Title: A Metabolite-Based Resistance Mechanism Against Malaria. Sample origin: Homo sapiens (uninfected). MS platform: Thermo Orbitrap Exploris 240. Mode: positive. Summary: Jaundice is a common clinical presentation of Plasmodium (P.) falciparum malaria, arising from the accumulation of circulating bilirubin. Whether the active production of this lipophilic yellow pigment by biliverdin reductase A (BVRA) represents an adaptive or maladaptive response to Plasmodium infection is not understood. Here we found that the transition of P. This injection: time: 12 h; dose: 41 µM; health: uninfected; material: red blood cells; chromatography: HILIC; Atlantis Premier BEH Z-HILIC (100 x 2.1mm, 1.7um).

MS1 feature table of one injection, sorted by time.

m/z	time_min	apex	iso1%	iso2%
64.016	8.18	2.0e5	-	-
186.981	8.18	1.3e5	-	-
368.219	8.20	2.3e5	24	-
182.058	8.20	2.2e5	8	-
219.026	8.20	9.6e4	-	-
72.081	8.21	3.1e5	6	4
239.149	8.21	2.2e5	-	-
214.084	8.23	5.5e5	9	8
184.985	8.23	3.0e5	7	-
185.983	8.23	1.6e5	-	-
176.123	8.23	8.8e4	-	-
198.052	8.25	1.4e5	-	-
247.108	8.25	9.2e4	-	-
64.016	8.26	2.4e5	-	-
176.123	8.26	8.0e4	-	-
89.107	8.26	7.4e4	-	-
143.154	8.28	1.3e5	-	-
217.104	8.28	9.4e4	-	-
203.052	8.28	7.2e4	-	-
118.086	8.29	6.4e5	-	-
115.123	8.29	4.0e5	7	-
112.896	8.29	3.3e5	-	-
88.076	8.29	2.6e5	-	-
195.123	8.29	2.4e5	9	-
375.321	8.29	1.8e5	-	-
90.055	8.29	1.7e5	-	-
182.165	8.29	1.6e5	-	-
114.091	8.29	1.5e5	-	-
96.922	8.29	1.4e5	-	-
407.075	8.29	1.4e5	-	-
300.201	8.29	1.1e5	-	-
114.893	8.29	1.0e5	-	-
228.196	8.29	7.5e4	-	-
157.133	8.29	7.5e4	-	-
194.117	8.31	5.4e5	-	-
262.128	8.31	4.6e5	12	-
160.097	8.31	4.0e5	-	-
168.069	8.31	2.0e5	-	-
204.123	8.31	1.2e5	-	-
188.128	8.31	1.2e5	-	-
90.091	8.31	1.2e5	-	-
166.086	8.31	1.0e5	-	-
116.107	8.31	8.0e4	-	-
170.117	8.31	7.9e4	-	-
273.138	8.31	7.6e4	-	-
122.081	8.31	7.3e4	-	-
393.339	8.31	7.3e4	29	-
246.108	8.31	7.2e4	-	-
256.175	8.32	1.1e5	-	-
386.146	8.32	8.8e4	-	-
180.086	8.32	8.0e4	-	-
280.139	8.32	7.0e4	-	-
709.072	8.35	5.4e5	7	-
283.050	8.35	1.7e5	-	-
177.043	8.35	1.6e5	-	-
717.060	8.37	5.3e5	6	43
285.047	8.37	2.6e5	-	-
338.050	8.37	1.8e5	-	-
287.044	8.37	1.7e5	-	-
340.047	8.37	1.5e5	-	-
179.040	8.37	1.5e5	-	-
707.075	8.37	1.3e5	-	-
336.053	8.37	9.5e4	-	-
721.054	8.37	7.7e4	-	-
553.058	8.37	7.6e4	-	-
552.060	8.37	7.3e4	-	-
64.016	8.40	3.5e5	-	-
80.948	8.42	6.5e5	-	-
718.021	8.42	1.7e5	-	-
716.024	8.42	1.3e5	-	-
720.018	8.42	1.2e5	-	-
722.016	8.42	7.6e4	-	-
203.052	8.42	7.4e4	-	-
96.922	8.45	1.4e5	-	-
137.046	8.45	9.3e4	-	-
316.776	8.46	6.6e5	-	-
312.782	8.46	5.9e5	-	-
430.696	8.46	5.0e5	-	-
432.693	8.46	4.5e5	-	-
138.906	8.46	4.5e5	-	-
256.821	8.46	3.8e5	-	-
254.823	8.46	2.9e5	-	-
140.903	8.46	2.9e5	-	-
434.690	8.46	2.7e5	-	-
372.738	8.46	2.5e5	-	-
200.859	8.46	2.4e5	-	-
318.773	8.46	2.0e5	-	-
428.699	8.46	1.9e5	-	-
374.735	8.46	1.8e5	-	-
258.817	8.46	1.6e5	-	-
370.741	8.46	1.1e5	-	-
376.732	8.46	7.4e4	-	-
129.102	8.46	7.3e4	-	-
334.837	8.48	6.7e5	-	-
332.840	8.48	6.6e5	-	-
324.808	8.48	6.2e5	-	-
392.795	8.48	4.9e5	-	-
322.811	8.48	4.5e5	-	-
390.798	8.48	3.8e5	-	-
382.766	8.48	2.8e5	-	-
